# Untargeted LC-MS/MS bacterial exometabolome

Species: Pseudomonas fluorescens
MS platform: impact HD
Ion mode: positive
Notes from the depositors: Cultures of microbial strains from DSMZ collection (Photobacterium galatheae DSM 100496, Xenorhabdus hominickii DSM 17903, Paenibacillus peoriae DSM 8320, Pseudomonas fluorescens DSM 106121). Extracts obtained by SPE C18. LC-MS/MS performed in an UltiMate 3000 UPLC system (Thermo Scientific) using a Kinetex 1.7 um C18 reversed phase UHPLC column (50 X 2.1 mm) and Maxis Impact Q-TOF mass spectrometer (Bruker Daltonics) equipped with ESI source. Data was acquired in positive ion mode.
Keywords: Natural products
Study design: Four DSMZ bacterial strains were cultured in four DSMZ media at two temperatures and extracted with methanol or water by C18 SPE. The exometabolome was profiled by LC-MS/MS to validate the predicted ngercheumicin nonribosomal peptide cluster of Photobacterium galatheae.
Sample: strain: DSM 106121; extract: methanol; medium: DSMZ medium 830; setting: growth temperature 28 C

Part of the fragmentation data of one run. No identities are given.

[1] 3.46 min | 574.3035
strong (>30%): 116.0303 187.0792 229.1304
medium (5-30%): 70.0138 110.0291 183.1201 188.0823 211.1185 215.0768 251.1276 266.0707 344.1314 372.1213 461.2674

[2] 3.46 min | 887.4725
strong (>30%): 365.2064 480.2757 887.4734
medium (5-30%): 229.1311 233.1072 244.1075 245.1015 261.1032 337.2090 338.2137 383.2180 481.2798 627.3537 772.4062

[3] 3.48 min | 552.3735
strong (>30%): 183.1202 211.1188 229.1315
medium (5-30%): 70.0138 86.0490 212.1219 230.1350 324.2146 552.3735
weak (<5%): 184.1234 306.2020 342.2263 439.2846

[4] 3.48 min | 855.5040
strong (>30%): 360.1797 397.2350 496.3089
medium (5-30%): 197.1013 229.1321 263.1201 298.1592 361.1826 398.2407 459.2541 468.3121 497.3112 852.5134 855.5029

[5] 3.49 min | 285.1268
strong (>30%): 140.9933
medium (5-30%): 109.0597 110.0299 112.9929 126.0901 127.0741 141.9795 144.0091 239.1140
weak (<5%): 83.0380 84.9926 98.9298 221.1036 267.1111

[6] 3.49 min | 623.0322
strong (>30%): 540.0018 623.0323
medium (5-30%): 229.1317 289.9259 331.9394 393.9603 413.9669 415.9623 455.9799 475.9885 477.9824 541.0026 558.0126
weak (<5%): 457.9759

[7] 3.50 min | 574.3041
strong (>30%): 70.0136 110.0288 116.0302 129.0643 183.1195 187.0782 229.1310 230.0926 251.1303
medium (5-30%): 86.0486 188.0823 211.1198 250.1359 260.0985

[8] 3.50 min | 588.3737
strong (>30%): 120.0413 183.1200 211.1183 217.1082 245.1062 263.1189 358.1998
medium (5-30%): 70.0139 86.0483 229.1306 244.1056 324.2139 441.3024 588.3735

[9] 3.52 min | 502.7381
strong (>30%): 120.0408 407.1876 429.2015 429.7030 502.7395
medium (5-30%): 323.1531 358.6578 380.6714 396.6924 407.6893 420.1956 430.2043 480.7253 481.2282

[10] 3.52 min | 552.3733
strong (>30%): 183.1203 211.1188 229.1317
medium (5-30%): 70.0136 86.0493 184.1228 212.1232 230.1354 324.2124 342.2257 552.3754
weak (<5%): 244.1086 306.2040 439.2832

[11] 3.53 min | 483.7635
strong (>30%): 169.1029 197.1014 263.1195 296.1801 360.1802 381.2034 395.2566 409.2009
medium (5-30%): 70.0132 140.0345 185.0633 264.1227 310.1230 361.1837

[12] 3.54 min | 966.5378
strong (>30%): 360.1802
medium (5-30%): 263.1192 361.1832 409.1995 480.2767 508.2730 509.2763 607.3455
weak (<5%): 362.1852 381.2027 410.2026 459.2537 608.3474

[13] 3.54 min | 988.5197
strong (>30%): 360.1802 988.5203
medium (5-30%): 361.1835 508.2725 960.4570
weak (<5%): 263.1190 362.1862 409.1998 410.2018 509.2763 607.3450 608.3488 841.4498 961.4628

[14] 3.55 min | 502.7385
strong (>30%): 120.0408 407.1872 429.2008 429.7026 502.7393
medium (5-30%): 358.6575 380.6716 396.6950 407.6888 420.1946 420.6982 430.2040 480.7255 481.2262

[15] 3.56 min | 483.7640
strong (>30%): 169.1028 197.1018 263.1186 296.1799 360.1803 395.2559 409.2003
medium (5-30%): 70.0135 140.0345 264.1241 310.1261 361.1867 381.2008 393.2408

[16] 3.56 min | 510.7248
strong (>30%): 120.0410 263.1190 382.0932
medium (5-30%): 70.0135 229.1310 308.1353 360.1760 381.6766 392.1680 392.6722 397.1589 421.1864 490.1716 510.7232

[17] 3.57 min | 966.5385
strong (>30%): 360.1801
medium (5-30%): 263.1195 361.1833 409.1999 508.2730 509.2759 607.3450
weak (<5%): 310.1239 362.1856 381.2031 410.2027 459.2543 480.2767 608.3479

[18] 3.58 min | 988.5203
strong (>30%): 988.5207
medium (5-30%): 360.1796 361.1836
weak (<5%): 263.1186 362.1856 409.1987 480.2787 508.2704 509.2759 608.3474 841.4478 944.4963 960.4598 961.4607

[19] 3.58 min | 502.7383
strong (>30%): 120.0407 407.1882 429.2016 429.7028 502.7385
medium (5-30%): 358.6554 380.6739 396.6966 407.6882 420.1934 420.6963 430.2035 480.7254 481.2257

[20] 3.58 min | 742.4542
strong (>30%): 155.0482 183.1199 211.1186 324.2138 399.1938 441.3003 512.2824 625.3707 742.4534
medium (5-30%): 231.1472 284.1215 302.1340 442.3031 484.2875

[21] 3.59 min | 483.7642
strong (>30%): 70.0142 169.1024 197.1016 263.1190 296.1816 360.1803 395.2568
medium (5-30%): 86.0498 110.0297 264.1235 310.1255 381.2053 409.2091 481.1800

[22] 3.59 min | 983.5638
strong (>30%): 360.1802
medium (5-30%): 229.1332 263.1196 361.1838 409.1984 459.2567 508.2726 509.2759 607.3461
weak (<5%): 230.0919 362.1858 480.2746 608.3442 960.4471

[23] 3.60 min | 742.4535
strong (>30%): 155.0482 183.1198 211.1187 231.1470 324.2138 399.1938 441.3009 742.4538
medium (5-30%): 284.1210 302.1327 442.3044 484.2864 512.2838 625.3717

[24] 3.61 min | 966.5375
strong (>30%): 360.1800
medium (5-30%): 263.1189 361.1833 381.2029 409.1976 480.2763 508.2721 607.3444
weak (<5%): 229.1310 362.1873 410.2019 459.2539 473.2687 509.2738

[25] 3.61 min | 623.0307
strong (>30%): 477.9829 540.0029 623.0316
medium (5-30%): 289.9255 331.9397 351.9479 393.9608 413.9699 415.9644 455.9809 475.9876 541.0042 558.0150
weak (<5%): 229.1321

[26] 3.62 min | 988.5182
strong (>30%): 988.5206
medium (5-30%): 229.1313 230.0921 244.1052 245.0954 263.1183 329.1626 360.1784 361.1825 383.2198 409.1946 473.2730 527.2832
weak (<5%): 129.0638

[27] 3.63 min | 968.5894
strong (>30%): 473.2705 496.3089
medium (5-30%): 298.1595 360.1799 397.2357 474.2741 497.3121 572.3435 968.5895
weak (<5%): 398.2375 468.3120 475.2763 478.2969 593.3652

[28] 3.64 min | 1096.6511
strong (>30%): 473.2703
medium (5-30%): 296.1795 395.2557 474.2741 508.2748 525.3009 572.3427 606.3607 624.3719 625.3763 1096.6483
weak (<5%): 426.2258 475.2743 607.3536

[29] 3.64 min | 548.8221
strong (>30%): 197.1007 255.0922 296.1801 308.1239 473.2704 533.2336
medium (5-30%): 70.0136 280.1271 374.1508 376.2117 395.2538 438.1567 474.2728 525.3000

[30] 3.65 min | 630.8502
strong (>30%): 229.1313
medium (5-30%): 109.0338 187.0789 208.1179 215.0781 230.1343 263.1187 264.1232 344.1681
weak (<5%): 70.0129 236.1163 251.1283 338.1581 608.3039
